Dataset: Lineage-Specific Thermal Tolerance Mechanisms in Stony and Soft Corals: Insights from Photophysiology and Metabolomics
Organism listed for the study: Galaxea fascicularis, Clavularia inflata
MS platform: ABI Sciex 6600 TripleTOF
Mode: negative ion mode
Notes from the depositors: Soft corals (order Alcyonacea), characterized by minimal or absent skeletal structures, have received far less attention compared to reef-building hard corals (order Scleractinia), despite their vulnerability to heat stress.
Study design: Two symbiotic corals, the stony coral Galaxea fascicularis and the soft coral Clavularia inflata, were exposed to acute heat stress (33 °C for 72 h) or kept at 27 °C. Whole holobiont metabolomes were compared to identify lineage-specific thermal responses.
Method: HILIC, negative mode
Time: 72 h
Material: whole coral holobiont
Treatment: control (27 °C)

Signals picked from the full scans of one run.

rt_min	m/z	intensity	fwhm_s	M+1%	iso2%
6.54	544.305	5.8e3	4	31	-
6.54	625.254	5.5e3	4	27	-
6.60	373.102	4.8e3	43	20	-
6.60	558.322	4.3e3	5	25	-
6.62	359.166	1.4e4	5	18	-
6.62	725.427	5.3e3	6	30	-
6.65	489.264	3.5e3	4	-	-
6.65	345.176	2.4e3	4	-	-
6.66	305.134	7.1e3	3	11	-
6.66	327.106	2.7e3	4	16	-
6.67	186.040	3.6e4	3	9	1
6.67	231.098	1.8e4	3	9	-
6.67	245.113	1.5e4	3	12	-
6.67	154.061	3.6e3	15	-	-
6.67	208.022	3.4e3	4	-	-
6.67	491.232	2.9e3	3	28	10
6.68	404.102	6.2e3	7	10	-
6.68	421.155	4.1e3	3	13	-
6.69	515.219	5.6e3	6	27	-
6.69	529.234	3.1e3	3	27	-
6.69	671.367	2.6e3	5	60	20
6.70	94.980	3.6e3	44	-	-
6.71	632.211	8.7e3	6	27	-
6.71	258.037	4.8e3	8	-	-
6.75	501.202	7.2e3	4	21	7
6.77	293.079	2.4e3	6	-	-
6.78	172.957	6.9e3	24	-	-
6.78	154.946	6.9e3	25	-	-
6.78	511.296	2.9e3	5	20	-
6.79	61.989	1.6e4	41	-	-
6.79	265.146	1.4e4	32	14	6
6.79	194.905	1.0e4	9	-	-
6.79	119.016	2.4e3	43	-	-
6.81	385.663	6.7e3	2	-	-
6.82	456.802	4.8e3	2	-	-
6.82	570.736	3.6e3	2	-	-
6.82	176.933	3.2e3	5	-	-
6.82	554.756	3.2e3	3	-	-
6.82	690.680	3.0e3	4	-	-
6.82	487.187	2.8e3	4	-	-
6.82	576.751	2.5e3	4	-	-
6.82	292.893	2.3e3	3	-	-
6.82	674.704	2.3e3	2	-	-
6.84	314.864	1.8e4	3	-	-
6.84	330.840	1.2e4	3	-	-
6.84	118.941	7.2e3	4	-	-
6.84	336.855	6.8e3	4	-	-
6.84	434.812	6.3e3	4	14	-
6.84	178.949	5.4e3	4	9	14
6.84	450.787	4.2e3	4	-	-
6.84	232.875	3.8e3	4	-	-
6.84	316.861	3.6e3	3	-	-
6.84	195.926	2.3e3	4	-	-
6.84	81.953	2.2e3	3	-	-
6.85	216.908	2.0e4	4	-	-
6.85	196.923	1.5e4	4	-	-
6.85	236.882	1.1e4	4	-	-
6.85	97.960	7.8e3	4	-	-
6.85	96.659	4.3e3	4	-	-
6.85	176.916	3.9e3	3	-	-
6.85	136.939	2.6e3	4	18	10
6.86	259.838	1.5e4	4	-	-
6.86	179.881	3.7e3	4	-	-
6.87	174.937	3.9e4	5	-	-
6.87	156.926	4.7e3	5	-	-
6.89	606.070	1.5e4	4	20	-
6.89	252.913	1.4e4	4	-	-
6.90	593.050	6.3e3	2	-	-
6.90	358.835	5.7e3	3	-	-
6.90	495.083	3.3e3	2	-	-
6.90	620.715	3.1e3	2	-	-
6.90	380.817	2.5e3	3	-	-
6.90	598.733	2.3e3	2	-	-
6.91	478.788	3.6e4	2	-	-
6.91	260.872	3.2e4	3	-	-
6.91	316.868	2.7e4	2	-	-
6.91	342.864	1.9e4	2	-	-
6.91	420.841	1.6e4	2	-	-
6.91	500.768	1.2e4	2	-	-
6.91	158.925	8.5e3	3	-	-
6.91	394.845	7.7e3	2	-	-
6.91	522.747	5.8e3	3	-	-
6.91	740.664	5.8e3	2	-	-
6.91	238.138	5.6e3	3	-	-
6.91	276.841	5.4e3	3	-	-
6.91	300.853	5.3e3	3	-	-
6.91	78.959	5.2e3	3	-	-
6.91	419.844	4.4e3	2	-	-
6.91	718.686	4.4e3	3	-	-
6.91	762.644	4.4e3	2	-	-
6.91	294.848	4.2e3	3	-	-
6.91	341.868	4.0e3	2	-	-
6.91	320.880	3.9e3	3	-	-
6.91	220.880	3.9e3	2	-	-
6.91	278.871	3.3e3	3	-	-
6.91	544.728	2.5e3	3	-	-
6.91	256.093	2.4e3	6	12	-
6.91	275.106	2.4e3	6	14	-
6.91	538.717	2.2e3	3	-	-
6.91	516.738	2.2e3	2	-	-
6.93	282.855	2.8e3	5	-	-
6.93	274.103	2.2e4	6	-	-
6.94	855.374	2.8e3	2	42	-
6.96	251.077	2.3e3	16	13	-
6.97	333.057	1.8e4	4	9	-
6.98	415.143	1.5e4	4	17	-
6.98	478.139	1.4e4	4	16	-
6.98	475.165	4.2e3	4	18	-
6.99	473.171	3.4e3	4	-	-
7.00	558.322	3.7e3	4	24	-
7.04	607.181	5.4e3	5	21	-
7.04	373.102	3.5e3	47	-	-
7.05	629.263	2.4e3	4	28	-
7.08	536.135	3.2e3	3	-	-
7.08	565.044	2.4e3	3	-	-
7.10	396.052	7.1e3	5	13	-
7.11	615.246	3.1e3	5	23	-
7.14	566.154	9.0e3	4	19	8
7.14	503.159	8.0e3	4	19	-
7.14	563.180	3.6e3	3	-	-
7.16	300.047	6.7e3	9	-	-
7.18	870.499	6.4e3	4	47	13
7.18	216.134	2.3e3	8	-	-
7.19	445.049	2.8e3	3	12	-
7.20	601.230	2.2e3	4	23	-
7.29	659.248	1.1e4	3	30	7
7.31	404.102	2.5e3	4	-	-
7.32	341.107	4.0e3	6	-	-
7.36	566.154	2.7e4	6	21	5
7.36	503.159	8.1e3	6	20	-
7.36	563.180	2.5e3	6	25	-
7.36	275.087	2.3e3	4	-	-
7.36	597.837	2.2e3	8	19	-
7.42	831.381	3.0e3	3	36	-
7.48	699.301	4.0e3	3	28	10
7.86	559.118	5.2e3	6	-	-
7.87	537.138	1.4e4	6	31	-
7.92	257.077	5.2e3	6	-	-
7.92	553.108	3.8e3	6	18	-
7.95	174.992	6.9e3	167	-	-
7.96	238.891	1.8e4	4	-	-
7.96	340.835	8.4e3	3	-	-
7.96	400.847	5.0e3	3	-	-
7.97	217.002	1.7e4	219	-	-
7.98	201.025	2.8e4	218	-	-
7.98	203.023	5.3e3	168	-	-
8.02	665.211	2.5e3	8	31	-
8.06	202.026	5.9e3	169	-	-
8.06	141.016	3.9e3	138	-	-
8.09	644.203	3.9e4	2	30	6
8.09	321.597	6.8e3	3	-	-
8.09	666.180	4.8e3	2	19	8
8.17	159.014	4.3e3	166	-	-
8.20	797.252	2.3e3	4	41	-
8.25	398.822	1.2e4	3	-	-
8.28	1011.346	2.3e3	3	28	-
8.29	191.019	2.7e3	76	-	-
8.32	632.196	7.2e3	3	56	-
8.32	662.207	2.2e3	2	54	-
8.40	478.788	2.3e3	4	-	-
8.81	267.145	3.3e3	82	-	-
8.95	78.959	6.8e3	91	-	-
9.18	174.954	3.4e3	93	-	-
9.27	273.884	2.2e3	71	-	-
9.44	236.991	3.2e3	113	-	-
9.50	517.087	2.5e3	60	-	-
9.52	439.110	3.0e3	71	-	-
9.66	176.894	2.5e3	138	-	-
9.66	196.904	2.4e3	128	-	-
9.67	339.902	6.7e3	11	-	-
9.67	195.905	4.4e3	142	-	-
9.68	337.903	1.5e4	22	-	-
9.70	172.957	3.2e4	68	-	-
9.70	155.946	3.9e3	10	-	-
9.70	173.957	3.6e3	64	-	-
9.70	156.944	2.9e3	93	-	-
9.71	154.947	3.3e4	39	-	-
9.71	232.924	1.8e4	13	-	-
9.71	166.983	4.7e3	79	-	-
9.72	292.890	1.3e4	11	-	-
9.72	313.929	4.1e3	74	-	-
9.72	234.920	2.9e3	76	-	-
9.73	310.900	4.2e3	9	-	-
9.73	293.889	2.3e3	8	-	-
9.74	136.936	1.0e4	69	-	-
9.75	233.923	2.8e3	11	-	-
9.75	274.880	2.3e3	89	-	-
9.76	286.911	3.5e3	9	-	-
9.76	208.933	3.0e3	12	-	-
9.78	196.993	3.5e3	12	-	-
9.85	396.863	4.3e3	19	-	-
9.89	336.897	1.8e4	22	-	-
9.90	335.901	3.9e3	20	-	-
9.94	194.905	2.5e4	148	-	-
9.94	272.882	9.5e3	108	-	-
9.95	338.895	4.8e3	16	-	-
9.96	560.872	4.5e3	26	-	-
9.97	358.879	4.0e3	17	29	-
9.98	257.925	3.8e3	9	-	-
9.98	300.967	3.6e3	24	-	-
